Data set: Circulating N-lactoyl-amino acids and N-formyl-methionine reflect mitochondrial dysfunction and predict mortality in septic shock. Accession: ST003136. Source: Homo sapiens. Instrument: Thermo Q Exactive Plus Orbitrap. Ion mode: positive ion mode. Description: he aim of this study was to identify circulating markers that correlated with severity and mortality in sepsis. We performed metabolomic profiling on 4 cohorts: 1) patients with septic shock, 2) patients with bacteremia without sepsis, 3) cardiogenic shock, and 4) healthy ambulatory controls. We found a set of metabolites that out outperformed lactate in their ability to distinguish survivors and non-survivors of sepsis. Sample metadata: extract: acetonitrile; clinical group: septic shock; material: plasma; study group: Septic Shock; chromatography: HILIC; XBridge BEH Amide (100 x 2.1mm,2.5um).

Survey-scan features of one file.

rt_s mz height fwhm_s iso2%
84 82.053 1.6e8 7 -
84 81.045 9.8e6 4 -
84 124.077 4.1e6 4 -
84 139.074 3.9e6 5 -
84 99.055 3.8e6 4 -
84 137.095 1.9e6 6 -
86 85.040 1.9e7 6 -
88 232.027 3.9e7 5 4
88 249.054 5.7e6 5 -
88 584.262 2.1e6 3 -
88 585.269 2.0e6 3 -
88 647.234 1.9e6 3 -
89 818.604 1.7e6 6 -
90 806.569 4.5e7 6 -
90 810.599 3.2e7 7 21
90 808.583 2.2e7 6 -
90 834.599 1.3e7 6 -
90 286.074 9.4e6 6 31
90 363.216 8.5e6 5 3
90 794.605 6.8e6 6 24
90 766.574 5.5e6 6 -
90 832.584 3.8e6 6 -
90 792.589 3.2e6 5 -
90 89.617 2.4e6 5 -
90 205.097 2.2e6 7 -
90 262.038 2.1e6 6 -
91 782.569 6.7e7 7 -
91 780.553 8.1e6 7 -
91 768.588 3.7e6 7 -
93 172.072 3.5e8 7 1
93 786.600 6.1e7 9 -
93 784.584 4.8e7 8 -
93 152.071 1.8e7 8 -
93 128.045 1.7e7 7 -
93 756.553 1.5e7 7 -
93 84.284 1.2e7 6 -
93 84.395 5.4e6 3 -
93 173.069 3.9e6 6 -
93 184.073 2.8e6 12 -
93 84.619 2.3e6 3 -
93 84.282 1.9e6 7 -
94 758.569 2.0e8 8 -
94 84.507 6.9e6 5 -
94 364.130 1.6e6 8 -
95 760.584 1.4e8 8 10
95 732.553 3.5e7 7 18
95 84.284 1.1e7 6 -
95 84.395 5.2e6 5 -
95 730.538 3.8e6 7 -
95 746.568 2.2e6 8 13
95 772.584 2.1e6 8 -
95 172.065 1.6e6 7 -
96 195.088 2.0e7 6 -
96 706.538 2.4e6 7 -
96 744.553 2.0e6 7 -
96 363.166 1.7e6 6 -
97 403.361 1.1e7 5 3
97 472.217 6.5e6 5 5
97 426.357 6.2e6 5 -
97 188.067 4.2e6 5 -
97 424.342 3.3e6 5 -
97 550.196 1.6e6 5 -
98 114.091 5.7e7 6 -
98 703.574 8.7e6 6 10
98 701.559 6.7e6 5 -
98 400.342 3.9e6 5 -
98 675.543 3.1e6 5 -
98 214.089 2.3e6 6 -
98 207.149 2.3e6 6 -
98 402.212 1.8e6 6 -
98 367.175 1.7e6 6 -
98 398.326 1.6e6 5 -
100 381.367 1.3e7 5 3
100 464.283 5.3e6 6 -
100 517.330 4.8e6 6 3
100 500.304 2.7e6 6 -
100 482.293 2.3e6 7 -
101 365.232 7.0e6 7 3
101 299.157 2.0e6 5 -
101 299.139 1.7e6 6 -
102 524.371 4.9e6 6 5
103 522.355 1.2e7 5 -
103 400.196 6.8e6 5 -
103 544.339 2.2e6 6 -
104 535.197 1.2e8 6 4
104 518.170 7.0e7 6 3
104 143.081 2.8e7 7 -
104 496.340 2.0e7 6 4
104 520.339 1.2e7 5 -
104 576.223 9.2e6 9 6
104 160.042 5.2e6 7 5
104 115.050 3.2e6 7 -
104 376.096 2.2e6 31 -
105 342.264 1.7e6 6 -
108 100.076 2.4e8 5 -
108 137.071 1.6e6 21 -
109 181.072 2.9e6 12 -
110 403.360 1.7e6 7 -
111 199.144 4.3e6 7 -
112 100.076 3.2e8 7 -
